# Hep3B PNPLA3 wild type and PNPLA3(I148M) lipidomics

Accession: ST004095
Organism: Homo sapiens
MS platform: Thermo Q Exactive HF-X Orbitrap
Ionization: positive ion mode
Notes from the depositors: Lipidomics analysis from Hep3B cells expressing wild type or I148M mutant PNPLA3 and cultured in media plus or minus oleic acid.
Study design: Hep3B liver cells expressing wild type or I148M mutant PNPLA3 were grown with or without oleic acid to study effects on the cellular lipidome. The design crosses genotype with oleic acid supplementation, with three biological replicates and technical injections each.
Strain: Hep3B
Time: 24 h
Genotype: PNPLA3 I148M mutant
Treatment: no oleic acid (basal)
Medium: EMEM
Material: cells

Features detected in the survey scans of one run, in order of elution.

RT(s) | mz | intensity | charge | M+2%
437 | 360.3233 | 5.5e5 | 1 | -
442 | 740.5775 | 5.3e5 | - | -
446 | 344.2944 | 8.0e5 | 1 | -
446 | 803.2420 | 5.1e5 | 1 | 48
447 | 776.2315 | 1.6e6 | - | -
447 | 777.2324 | 1.4e6 | 1 | 30
448 | 746.6689 | 3.2e6 | - | -
449 | 729.6498 | 1.3e6 | 1 | -
449 | 760.6929 | 7.5e5 | - | -
449 | 718.6457 | 1.5e6 | - | -
449 | 911.4801 | 6.8e5 | 1 | 24
450 | 867.5163 | 6.0e6 | 1 | 17
450 | 889.4981 | 3.1e6 | 1 | 18
450 | 849.5058 | 1.2e6 | 1 | 14
450 | 290.2687 | 6.0e5 | - | -
450 | 905.4652 | 5.6e5 | 1 | -
451 | 352.2454 | 6.0e5 | - | -
451 | 774.7096 | 5.1e5 | 1 | 20
451 | 772.5478 | 4.9e5 | 1 | -
456 | 673.5279 | 1.4e6 | 1 | 10
456 | 810.5273 | 1.3e6 | 1 | 17
456 | 564.4021 | 7.9e5 | 1 | -
456 | 606.4490 | 7.8e5 | 1 | -
456 | 311.2578 | 7.2e5 | 1 | -
456 | 744.5172 | 5.2e5 | 1 | -
459 | 650.4753 | 1.2e6 | 1 | 10
461 | 814.5588 | 9.2e5 | 1 | -
463 | 580.4335 | 7.8e5 | 1 | -
464 | 538.3866 | 2.0e6 | 1 | 7
465 | 860.5432 | 7.7e5 | 1 | -
473 | 886.5587 | 1.2e6 | 1 | 19
475 | 836.5434 | 1.5e6 | 1 | -
475 | 337.2735 | 6.6e5 | 1 | -
476 | 862.5587 | 5.5e5 | 1 | 20
484 | 366.3729 | 3.2e6 | 1 | 4
489 | 661.5278 | 8.1e5 | 1 | 12
495 | 824.5422 | 7.4e5 | 1 | 19
496 | 822.5645 | 8.4e5 | 1 | -
496 | 780.5542 | 5.2e5 | - | -
498 | 798.5641 | 2.7e6 | 1 | -
498 | 385.2735 | 1.4e6 | - | -
498 | 722.5332 | 9.3e5 | 1 | -
498 | 862.5593 | 6.3e5 | 1 | 15
498 | 869.5323 | 5.1e5 | 1 | 16
499 | 886.5591 | 2.5e6 | 1 | 18
499 | 824.5796 | 9.6e5 | - | -
499 | 387.2895 | 7.7e5 | 1 | -
503 | 852.5536 | 1.8e6 | 1 | 18
504 | 676.4911 | 1.6e6 | 1 | 10
504 | 719.5701 | 7.7e5 | 1 | -
504 | 772.5489 | 6.1e5 | 1 | -
505 | 776.5766 | 8.0e5 | - | -
505 | 800.5761 | 6.8e5 | - | -
508 | 664.4909 | 9.2e5 | 1 | 9
509 | 687.5433 | 9.1e5 | 1 | 8
509 | 217.1045 | 5.8e5 | - | -
511 | 774.5038 | 8.5e5 | 1 | -
511 | 522.3919 | 6.8e5 | 1 | -
513 | 850.2508 | 1.2e6 | 1 | 62
517 | 679.5747 | 1.3e6 | 1 | -
517 | 430.3794 | 9.9e5 | 1 | -
518 | 717.5539 | 2.5e6 | 1 | -
518 | 429.3725 | 1.6e6 | - | -
518 | 469.3652 | 9.0e5 | 1 | -
518 | 448.3906 | 6.7e5 | 1 | -
519 | 710.4754 | 1.5e6 | 1 | -
519 | 271.1514 | 7.7e5 | 1 | -
522 | 888.5751 | 6.4e5 | 1 | 20
525 | 828.5533 | 2.4e6 | 1 | -
526 | 313.2734 | 4.4e6 | 1 | -
526 | 795.5164 | 2.4e6 | 1 | 17
526 | 817.4984 | 1.4e6 | 1 | 14
526 | 520.4334 | 9.3e5 | 1 | -
526 | 674.6193 | 8.8e5 | - | -
526 | 668.4645 | 5.4e5 | 1 | -
527 | 639.5820 | 1.3e6 | 1 | 15
527 | 498.4512 | 1.0e6 | 1 | -
527 | 638.6274 | 6.4e5 | - | -
528 | 657.5925 | 5.2e6 | - | -
528 | 566.4540 | 1.7e6 | 1 | 8
528 | 1022.6623 | 1.1e6 | 1 | 19
528 | 758.4726 | 6.0e5 | 1 | -
529 | 874.5433 | 2.9e6 | 1 | 19
529 | 597.4874 | 2.3e6 | 1 | 13
530 | 658.5958 | 2.6e6 | 1 | -
530 | 857.5167 | 9.1e5 | 1 | -
531 | 855.5723 | 1.2e6 | - | -
532 | 804.5214 | 5.0e5 | - | -
535 | 854.5690 | 2.3e6 | - | -
535 | 722.5325 | 2.0e6 | - | -
535 | 637.6239 | 1.3e6 | - | -
535 | 859.4818 | 9.7e5 | 1 | -
536 | 843.5138 | 4.7e6 | 1 | 18
536 | 803.5209 | 2.0e6 | - | -
536 | 623.5028 | 1.9e6 | 1 | 9
536 | 865.4960 | 9.5e5 | 1 | -
536 | 801.5226 | 9.5e5 | - | -
536 | 712.5269 | 8.8e5 | 1 | -
536 | 1659.0831 | 6.9e5 | 1 | 40
536 | 856.5735 | 5.4e5 | 1 | -
